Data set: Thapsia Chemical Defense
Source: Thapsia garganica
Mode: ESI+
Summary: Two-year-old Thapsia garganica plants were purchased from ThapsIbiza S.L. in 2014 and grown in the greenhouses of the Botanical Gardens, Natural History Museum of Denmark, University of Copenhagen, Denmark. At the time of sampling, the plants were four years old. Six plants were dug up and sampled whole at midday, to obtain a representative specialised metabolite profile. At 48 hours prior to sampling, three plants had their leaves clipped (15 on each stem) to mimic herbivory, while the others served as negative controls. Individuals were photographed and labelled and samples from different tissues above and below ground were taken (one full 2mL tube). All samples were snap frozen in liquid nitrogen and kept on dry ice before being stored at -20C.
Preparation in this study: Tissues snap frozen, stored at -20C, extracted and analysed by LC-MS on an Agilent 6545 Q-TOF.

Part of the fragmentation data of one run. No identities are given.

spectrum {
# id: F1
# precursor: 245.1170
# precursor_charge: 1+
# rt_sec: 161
#ProductMz	Intensity
43.0177	0.339
105.0695	0.038
133.1008	0.757
133.1435	0.026
142.0768	0.085
156.0919	0.817
157.1011	1.000
157.1577	0.074
158.0643	0.024
158.1087	0.124
171.1151	0.110
175.1097	0.027
175.9096	0.039
181.0987	0.452
181.1667	0.020
217.1591	0.234
227.1055	0.632
227.1620	0.029
228.0993	0.027
245.1187	0.878
}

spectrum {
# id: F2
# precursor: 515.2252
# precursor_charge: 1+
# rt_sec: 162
#ProductMz	Intensity
83.0089	0.190
111.0041	0.081
111.0409	0.591
142.0795	0.023
157.1001	0.074
179.0824	0.336
239.1026	0.047
249.0880	0.616
267.0972	0.154
267.1350	0.094
327.1565	1.000
327.2483	0.023
355.1508	0.132
415.1732	0.045
515.2220	0.059
}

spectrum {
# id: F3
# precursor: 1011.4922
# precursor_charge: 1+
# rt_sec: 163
#ProductMz	Intensity
111.0411	0.020
327.1567	0.125
355.1514	0.047
415.1724	0.026
517.2409	1.000
518.2448	0.035
1011.4922	0.184
}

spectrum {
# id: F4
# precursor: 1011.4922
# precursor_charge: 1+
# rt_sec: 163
#ProductMz	Intensity
83.0099	0.452
111.0047	0.088
111.0412	0.937
111.0949	0.031
142.0789	0.033
157.1009	0.357
179.0827	0.674
180.0862	0.036
239.1038	0.093
249.0886	1.000
249.1643	0.024
250.0893	0.022
267.0994	0.207
267.1343	0.085
327.1567	0.702
355.1512	0.158
415.1703	0.047
517.2401	0.026
}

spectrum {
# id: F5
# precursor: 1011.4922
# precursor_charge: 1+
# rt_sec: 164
#ProductMz	Intensity
327.1570	0.137
355.1519	0.044
415.1721	0.023
517.2413	1.000
518.2450	0.043
1011.4932	0.166
}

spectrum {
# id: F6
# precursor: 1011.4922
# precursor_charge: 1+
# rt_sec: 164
#ProductMz	Intensity
83.0096	0.036
111.0415	0.159
179.0828	0.151
249.0887	0.193
267.0988	0.096
267.1351	0.083
327.1567	0.958
328.1599	0.034
355.1520	0.212
415.1724	0.083
517.2414	1.000
518.2448	0.042
}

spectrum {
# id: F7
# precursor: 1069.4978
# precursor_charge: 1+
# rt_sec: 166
#ProductMz	Intensity
83.0102	0.028
111.0050	0.025
111.0413	0.285
157.1010	0.063
179.0826	0.153
233.0803	0.034
239.1046	0.022
249.0880	0.176
255.0973	0.035
267.0992	0.043
271.0923	0.033
277.1053	0.065
299.0875	0.047
317.0977	0.067
327.1559	0.236
349.1662	0.020
355.1521	0.025
371.1819	0.069
393.1899	0.020
399.1394	0.024
415.1727	0.239
475.1927	0.093
515.2251	0.273
575.2463	1.000
575.3355	0.036
576.2510	0.064
}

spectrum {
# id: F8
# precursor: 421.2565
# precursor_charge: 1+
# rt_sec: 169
#ProductMz	Intensity
80.9482	0.841
80.9956	0.078
90.9738	0.320
97.9782	0.085
201.0871	1.000
201.1429	0.031
262.8461	0.038
}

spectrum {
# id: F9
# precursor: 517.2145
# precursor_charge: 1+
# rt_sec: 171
#ProductMz	Intensity
71.0468	0.058
75.0446	0.101
83.0111	0.229
111.0418	0.485
111.1207	0.024
157.1000	0.142
159.1007	0.090
179.0827	0.217
181.0841	0.051
187.0988	0.055
239.1018	0.039
249.0870	0.316
267.0992	0.151
267.1344	0.056
279.1221	0.045
291.1230	0.280
313.1019	0.099
327.1566	1.000
327.2527	0.026
348.1536	0.048
352.0375	0.066
355.1516	0.178
373.1253	0.290
377.1607	0.045
385.1699	0.046
415.1757	0.081
417.1521	0.442
514.7236	0.028
}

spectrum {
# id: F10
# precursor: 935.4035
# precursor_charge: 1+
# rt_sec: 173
#ProductMz	Intensity
123.0415	0.321
156.9469	0.023
179.0813	0.182
239.1030	0.020
249.0879	0.303
267.0997	0.124
279.1332	0.093
291.1237	0.030
313.1060	0.025
339.1147	0.021
339.1576	1.000
340.1639	0.032
349.1400	0.027
367.1515	0.373
427.1737	0.078
429.1534	0.488
529.2418	0.751
}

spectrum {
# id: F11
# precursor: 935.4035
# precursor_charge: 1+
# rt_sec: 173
#ProductMz	Intensity
83.0106	0.092
83.0491	0.042
99.0441	0.035
123.0411	1.000
123.0968	0.022
124.0431	0.038
157.1006	0.187
179.0835	0.165
207.0636	0.022
209.0781	0.023
229.0863	0.027
233.1029	0.022
235.0624	0.032
249.0888	0.410
261.1121	0.027
263.0888	0.022
267.0979	0.098
279.1345	0.056
291.1217	0.127
307.1225	0.044
329.0983	0.086
339.1578	0.195
367.1546	0.065
429.1513	0.184
}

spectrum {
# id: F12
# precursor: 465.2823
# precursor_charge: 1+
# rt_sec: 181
#ProductMz	Intensity
46.9928	0.116
47.0006	0.029
73.0464	0.287
131.0335	0.366
265.0140	0.258
280.3151	0.173
281.0489	1.000
281.1038	0.054
281.1259	0.081
322.3770	0.111
360.4308	0.043
363.2097	0.029
}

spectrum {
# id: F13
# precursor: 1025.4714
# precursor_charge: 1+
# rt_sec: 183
#ProductMz	Intensity
43.0519	0.023
55.0534	0.027
83.0486	0.367
83.0835	0.022
125.0560	0.059
157.0992	0.024
159.1014	0.051
171.1028	0.034
179.0831	0.030
181.0829	1.000
181.1326	0.037
223.0815	0.021
227.0883	0.076
249.0861	0.097
291.1216	0.224
313.1040	0.035
341.1706	0.080
385.1244	0.041
417.1514	0.468
418.1533	0.024
517.2031	0.539
517.2724	0.036
518.2040	0.034
530.2060	0.031
}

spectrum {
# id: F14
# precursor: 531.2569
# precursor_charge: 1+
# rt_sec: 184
#ProductMz	Intensity
83.0095	0.457
111.0055	0.119
111.0421	0.090
125.0578	0.931
125.1004	0.023
142.0743	0.090
157.1015	0.886
157.1322	0.054
171.1145	0.201
179.0829	0.314
187.2251	0.155
209.0775	0.084
239.0999	0.086
242.0113	0.043
249.0894	1.000
249.1417	0.029
267.0981	0.070
267.2529	0.037
273.9403	0.032
281.7216	0.035
341.1729	0.189
356.2800	0.052
369.1647	0.333
370.9184	0.048
430.1450	0.058
430.1859	0.023
431.1673	0.107
466.8452	0.156
}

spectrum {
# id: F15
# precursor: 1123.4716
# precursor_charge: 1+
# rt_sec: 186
#ProductMz	Intensity
517.2048	1.000
517.3150	0.034
518.2074	0.030
629.2560	0.273
1123.4701	0.110
}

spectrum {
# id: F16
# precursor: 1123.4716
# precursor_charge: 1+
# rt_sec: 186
#ProductMz	Intensity
55.0538	0.030
71.0479	0.032
83.0488	0.272
159.1004	0.037
181.0832	0.883
181.1503	0.025
241.0938	0.027
291.1230	0.338
369.1276	0.026
417.1522	0.349
447.2037	0.031
469.1813	0.096
517.2047	1.000
517.3001	0.028
518.2067	0.040
569.2361	0.053
629.2566	0.349
}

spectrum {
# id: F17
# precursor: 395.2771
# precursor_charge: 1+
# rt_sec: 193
#ProductMz	Intensity
133.0658	1.000
133.0963	0.076
133.1275	0.041
150.9478	0.322
177.0525	0.240
229.1484	0.055
347.1642	0.051
}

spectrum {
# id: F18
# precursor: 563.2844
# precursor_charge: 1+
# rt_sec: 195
#ProductMz	Intensity
72.0797	0.134
72.0986	0.032
84.9595	0.782
84.9865	0.082
85.0025	0.071
125.0200	0.875
157.1000	0.750
157.1662	0.022
157.9166	0.119
172.8718	0.092
178.9674	0.075
199.1111	0.861
199.1540	0.047
199.1881	0.060
220.0738	0.125
220.9578	0.030
249.0865	0.309
251.0953	0.227
291.1228	0.276
295.1966	0.597
295.2754	0.033
299.1241	1.000
326.3490	0.080
338.3925	0.037
391.2415	0.094
401.1927	0.376
}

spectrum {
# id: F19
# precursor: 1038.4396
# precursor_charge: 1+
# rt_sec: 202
#ProductMz	Intensity
55.0533	0.037
83.0486	0.546
83.0833	0.022
84.0516	0.056
193.0831	0.814
193.1519	0.022
194.0870	0.211
195.0991	1.000
195.1690	0.026
196.1017	0.154
239.0889	0.045
241.1041	0.046
291.1228	0.458
292.1255	0.183
429.1520	0.179
430.1549	0.142
431.1674	0.229
432.1714	0.125
529.2048	0.337
530.2084	0.354
531.2202	0.533
532.2235	0.366
}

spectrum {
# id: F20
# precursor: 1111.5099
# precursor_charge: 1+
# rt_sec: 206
#ProductMz	Intensity
529.2025	0.033
531.2195	1.000
531.3354	0.021
532.2188	0.030
603.2775	0.392
1111.5050	0.179
}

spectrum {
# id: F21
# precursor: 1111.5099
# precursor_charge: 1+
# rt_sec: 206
#ProductMz	Intensity
83.0490	0.342
121.0245	0.026
171.0822	0.031
195.0988	0.821
215.0697	0.027
231.0990	0.037
241.1020	0.072
247.1335	0.029
255.0993	0.034
277.1081	0.035
289.7557	0.024
291.1220	0.208
295.1124	0.037
317.0967	0.060
392.2936	0.038
399.2059	0.038
431.1685	0.289
443.2014	0.079
503.2234	0.024
529.2000	0.030
530.2013	0.025
531.2191	1.000
531.4772	0.022
539.8378	0.032
543.2559	0.112
544.2613	0.023
603.2761	0.384
604.2772	0.023
}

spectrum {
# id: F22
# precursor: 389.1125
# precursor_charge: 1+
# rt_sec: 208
#ProductMz	Intensity
149.0445	0.475
167.0550	0.035
207.0316	0.134
223.0636	1.000
223.1371	0.033
224.0640	0.035
281.0513	0.536
282.0515	0.021
297.0818	0.235
355.0703	0.117
371.0999	0.024
}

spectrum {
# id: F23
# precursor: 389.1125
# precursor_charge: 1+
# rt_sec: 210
#ProductMz	Intensity
149.0439	0.397
167.0559	0.047
207.0318	0.129
223.0630	1.000
223.1399	0.036
224.0621	0.043
267.0010	0.022
281.0511	0.446
282.0492	0.032
297.0819	0.251
355.0694	0.107
371.1022	0.025
}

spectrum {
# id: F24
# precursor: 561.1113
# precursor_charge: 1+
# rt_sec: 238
#ProductMz	Intensity
81.0719	1.000
81.1061	0.109
119.0864	0.279
156.9645	0.916
157.0238	0.038
261.0636	0.981
261.1112	0.096
493.2147	0.046
515.3207	0.638
558.9906	0.237
}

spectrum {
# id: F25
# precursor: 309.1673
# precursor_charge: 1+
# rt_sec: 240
#ProductMz	Intensity
48.0486	0.208
70.0352	0.370
226.1085	1.000
226.1858	0.059
272.2480	0.050
}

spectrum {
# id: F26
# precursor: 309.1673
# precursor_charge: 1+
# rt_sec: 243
#ProductMz	Intensity
55.0531	0.044
70.0628	0.131
79.0524	0.125
79.0880	0.005
183.1064	0.051
183.1334	0.009
184.9383	0.029
185.9122	0.073
225.0565	0.112
309.1658	1.000
}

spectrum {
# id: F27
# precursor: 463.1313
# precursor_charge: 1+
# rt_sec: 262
#ProductMz	Intensity
73.0467	0.026
149.0446	0.323
167.0553	0.026
207.0310	0.084
223.0636	1.000
223.1357	0.030
266.9982	0.045
281.0514	0.684
282.0518	0.039
297.0822	0.668
297.1474	0.024
341.0175	0.035
355.0703	0.358
356.0718	0.027
371.1011	0.289
372.1015	0.023
429.0873	0.092
445.1196	0.040
}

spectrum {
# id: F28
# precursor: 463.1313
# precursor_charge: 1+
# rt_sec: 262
#ProductMz	Intensity
73.0464	0.118
149.0444	0.148
207.0320	0.250
223.0634	0.669
265.0208	0.024
266.9989	0.106
281.0514	1.000
281.1334	0.027
282.0509	0.045
297.0829	0.060
341.0180	0.067
355.0704	0.279
}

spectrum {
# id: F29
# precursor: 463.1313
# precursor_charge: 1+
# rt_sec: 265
#ProductMz	Intensity
73.0464	0.027
149.0447	0.256
167.0544	0.042
207.0320	0.064
223.0634	1.000
224.0632	0.021
266.9987	0.022
281.0512	0.641
282.0524	0.026
297.0829	0.681
298.0816	0.028
341.0183	0.042
355.0701	0.326
371.1013	0.264
429.0893	0.076
445.1205	0.044
}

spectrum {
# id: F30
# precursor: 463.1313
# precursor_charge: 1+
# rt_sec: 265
#ProductMz	Intensity
73.0465	0.127
149.0444	0.134
207.0319	0.229
223.0635	0.668
224.0645	0.028
265.0199	0.021
266.9988	0.127
281.0512	1.000
282.0516	0.043
297.0825	0.046
341.0177	0.058
355.0699	0.231
}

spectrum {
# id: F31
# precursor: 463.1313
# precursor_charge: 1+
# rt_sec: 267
#ProductMz	Intensity
73.0467	0.021
149.0436	0.407
167.0547	0.118
176.9819	0.022
207.0315	0.107
223.0636	1.000
223.1356	0.020
266.9985	0.046
281.0503	0.705
282.0496	0.031
297.0825	0.808
298.0797	0.040
341.0174	0.039
355.0696	0.342
356.0708	0.047
371.1003	0.448
372.1013	0.030
429.0876	0.128
445.1234	0.051
}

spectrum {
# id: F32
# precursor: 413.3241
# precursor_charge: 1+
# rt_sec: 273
#ProductMz	Intensity
42.0329	0.190
106.8979	0.077
177.0883	0.558
177.1365	0.030
177.1518	0.034
215.8989	0.245
370.1838	0.135
413.3183	1.000
}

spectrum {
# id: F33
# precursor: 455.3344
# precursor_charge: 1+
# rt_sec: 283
#ProductMz	Intensity
41.0367	1.000
71.0829	0.442
95.0823	0.351
282.8822	0.034
333.1356	0.459
395.1063	0.211
429.4493	0.039
}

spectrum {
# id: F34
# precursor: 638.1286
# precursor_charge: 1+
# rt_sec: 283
#ProductMz	Intensity
306.2719	0.009
509.4135	0.007
560.2272	0.011
595.4862	0.010
619.5786	0.005
620.2596	0.126
620.3610	0.006
621.3861	0.006
634.6616	0.005
635.0631	0.005
635.8550	0.008
638.1267	1.000
}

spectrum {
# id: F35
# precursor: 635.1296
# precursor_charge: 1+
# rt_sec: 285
#ProductMz	Intensity
69.9829	0.013
115.0012	0.048
147.1125	0.039
147.1254	0.010
255.1274	0.013
269.9956	0.013
270.9524	0.022
284.0529	0.140
284.1126	0.005
361.0978	0.070
361.1346	0.010
461.2028	0.032
489.3564	0.044
505.1978	0.005
543.1004	0.025
579.3280	0.045
592.2327	0.037
617.1208	0.021
635.1267	1.000
}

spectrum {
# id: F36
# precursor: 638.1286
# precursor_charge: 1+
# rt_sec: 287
#ProductMz	Intensity
60.0422	0.596
88.0382	0.354
205.1175	0.230
301.1769	0.258
373.3249	0.074
515.2056	0.504
515.2417	0.101
515.3030	0.037
518.2231	0.526
523.2879	0.061
545.0747	0.119
560.6623	0.146
638.1313	1.000
}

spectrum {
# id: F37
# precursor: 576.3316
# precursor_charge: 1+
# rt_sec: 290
#ProductMz	Intensity
46.0651	0.044
83.0480	0.027
119.0840	0.276
133.0643	0.080
135.0772	0.045
177.0875	0.045
217.1219	0.026
235.1448	0.044
263.1269	0.042
307.1168	0.024
381.9322	0.034
397.2025	0.113
398.2018	0.025
421.1646	0.024
529.2018	0.021
531.2743	1.000
531.3757	0.022
531.4144	0.025
532.2705	0.061
576.3301	0.596
}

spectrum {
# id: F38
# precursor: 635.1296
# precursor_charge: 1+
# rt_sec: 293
#ProductMz	Intensity
75.0438	0.077
75.0780	0.006
90.9748	0.059
134.9784	0.023
140.0661	0.111
177.1449	0.221
177.2103	0.012
362.8689	0.047
409.9404	0.047
411.0964	0.114
411.3169	0.046
502.1980	0.027
504.1512	0.039
548.2106	0.005
558.2260	0.037
574.2269	0.127
574.2960	0.016
575.2609	0.092
576.2362	0.134
617.1129	0.011
635.1279	1.000
}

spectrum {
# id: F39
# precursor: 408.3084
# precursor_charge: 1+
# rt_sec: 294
#ProductMz	Intensity
45.0324	0.027
81.0182	0.602
82.0212	0.092
108.0425	0.087
109.0480	0.038
150.0883	0.039
164.1050	0.072
186.2206	0.598
187.2236	0.288
187.9300	0.025
195.1221	0.078
206.1491	0.062
220.1666	0.063
221.1752	1.000
221.2336	0.032
221.9743	0.041
222.1805	0.041
248.1600	0.027
250.1770	0.668
250.2929	0.042
251.1813	0.037
265.0583	0.024
266.1715	0.319
294.1651	0.048
362.3014	0.076
363.3063	0.031
367.1512	0.101
406.2901	0.197
}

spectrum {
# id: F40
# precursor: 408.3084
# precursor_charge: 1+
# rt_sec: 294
#ProductMz	Intensity
45.0320	0.106
57.0690	0.130
62.0580	0.032
81.0181	1.000
83.0485	0.231
83.0646	0.048
94.0256	0.111
123.0610	0.164
136.0709	0.128
137.0797	0.188
150.0859	0.233
164.1036	0.068
178.1183	0.173
186.2216	0.553
186.9074	0.030
187.2245	0.404
192.1359	0.050
195.1233	0.105
206.1135	0.131
206.1512	0.083
221.1731	0.140
229.1517	0.148
248.1606	0.248
250.1765	0.414
250.7474	0.048
266.1721	0.102
294.1999	0.039
373.3225	0.047
}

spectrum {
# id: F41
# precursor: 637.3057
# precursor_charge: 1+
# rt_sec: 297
#ProductMz	Intensity
83.0482	0.030
337.0215	0.040
447.2445	0.042
447.3124	0.006
561.9612	0.006
566.4834	0.007
573.7706	0.009
581.2421	0.146
581.3316	0.008
581.3707	0.016
581.7578	0.007
582.0148	0.010
637.3061	1.000
}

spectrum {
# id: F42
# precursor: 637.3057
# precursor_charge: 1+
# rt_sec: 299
#ProductMz	Intensity
83.0742	0.012
135.0929	0.015
135.1050	0.007
315.0976	0.006
372.2637	0.022
420.7932	0.038
475.2166	0.077
581.2462	0.092
582.2020	0.014
627.8640	0.017
633.7757	0.014
637.3051	1.000
}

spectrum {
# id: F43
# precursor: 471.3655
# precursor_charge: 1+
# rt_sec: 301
#ProductMz	Intensity
67.0534	0.026
148.9297	0.008
158.0592	0.022
176.0681	0.024
186.0659	0.008
289.9906	0.013
337.2704	0.041
359.2568	0.015
377.2664	0.020
453.2371	0.010
466.9802	0.011
468.8042	0.013
471.3655	1.000
}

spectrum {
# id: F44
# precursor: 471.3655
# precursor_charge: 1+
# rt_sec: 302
#ProductMz	Intensity
57.0705	0.031
209.0179	0.017
244.1411	0.014
338.2749	0.011
360.1380	0.006
360.2590	0.020
453.2377	0.011
468.6696	0.006
468.8774	0.012
471.3650	1.000
}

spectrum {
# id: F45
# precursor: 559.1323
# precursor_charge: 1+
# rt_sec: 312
#ProductMz	Intensity
55.0542	1.000
73.0471	0.486
73.0791	0.033
83.0473	0.356
112.9994	0.105
113.0150	0.043
119.9862	0.194
198.0738	0.115
223.0650	0.604
223.0803	0.151
223.1102	0.037
227.0579	0.777
227.0875	0.126
270.9942	0.225
272.8565	0.065
514.2932	0.170
556.1843	0.044
557.4074	0.148
559.1351	0.624
}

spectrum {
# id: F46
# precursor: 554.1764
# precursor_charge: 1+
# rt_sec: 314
#ProductMz	Intensity
73.0469	0.080
207.0322	0.041
223.0640	0.402
266.9997	0.142
281.0519	0.216
297.0822	0.073
341.0184	0.022
355.0710	1.000
356.0715	0.069
371.1014	0.408
372.1027	0.021
429.0889	0.030
}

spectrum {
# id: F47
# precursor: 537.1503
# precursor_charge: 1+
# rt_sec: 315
#ProductMz	Intensity
73.0470	0.158
147.0662	0.059
207.0316	0.037
223.0638	0.259
266.9995	0.237
281.0523	0.210
341.0184	0.029
355.0710	1.000
355.1417	0.037
356.0708	0.078
371.1011	0.168
372.1031	0.022
}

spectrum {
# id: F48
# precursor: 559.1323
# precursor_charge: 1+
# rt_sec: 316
#ProductMz	Intensity
73.0470	0.164
74.0476	0.060
75.0436	0.032
103.0226	0.061
151.0404	0.038
186.2199	0.026
207.0340	0.018
208.0338	0.042
209.0309	0.131
210.0272	0.033
223.0603	0.022
227.0428	0.063
253.9791	0.039
267.0160	0.022
268.9938	0.053
271.9969	0.022
281.0509	0.034
282.0493	0.054
282.2713	0.053
283.0497	0.099
284.0468	0.068
285.0528	0.027
324.2310	0.052
341.2402	0.017
360.0693	0.053
472.2506	0.024
556.0623	0.018
559.1312	1.000
}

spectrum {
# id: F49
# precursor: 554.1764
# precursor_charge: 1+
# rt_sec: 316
#ProductMz	Intensity
73.0468	0.070
207.0319	0.056
223.0636	0.419
266.9994	0.102
281.0516	0.235
297.0830	0.050
341.0185	0.032
355.0701	1.000
356.0710	0.057
371.1013	0.421
}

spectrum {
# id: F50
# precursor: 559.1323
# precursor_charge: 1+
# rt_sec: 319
#ProductMz	Intensity
75.0419	0.199
83.0483	0.365
83.0643	0.081
83.0828	0.031
112.0257	0.222
132.0028	0.227
198.7937	0.044
208.0298	0.142
210.0272	0.233
210.7687	0.064
223.0633	0.157
223.0914	0.023
265.0195	0.286
265.1028	0.010
556.8051	0.009
557.3663	0.013
559.1331	1.000
}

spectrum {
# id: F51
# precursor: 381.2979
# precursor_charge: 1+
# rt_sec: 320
#ProductMz	Intensity
90.0636	0.265
90.1014	0.016
269.1757	0.037
381.3000	1.000
}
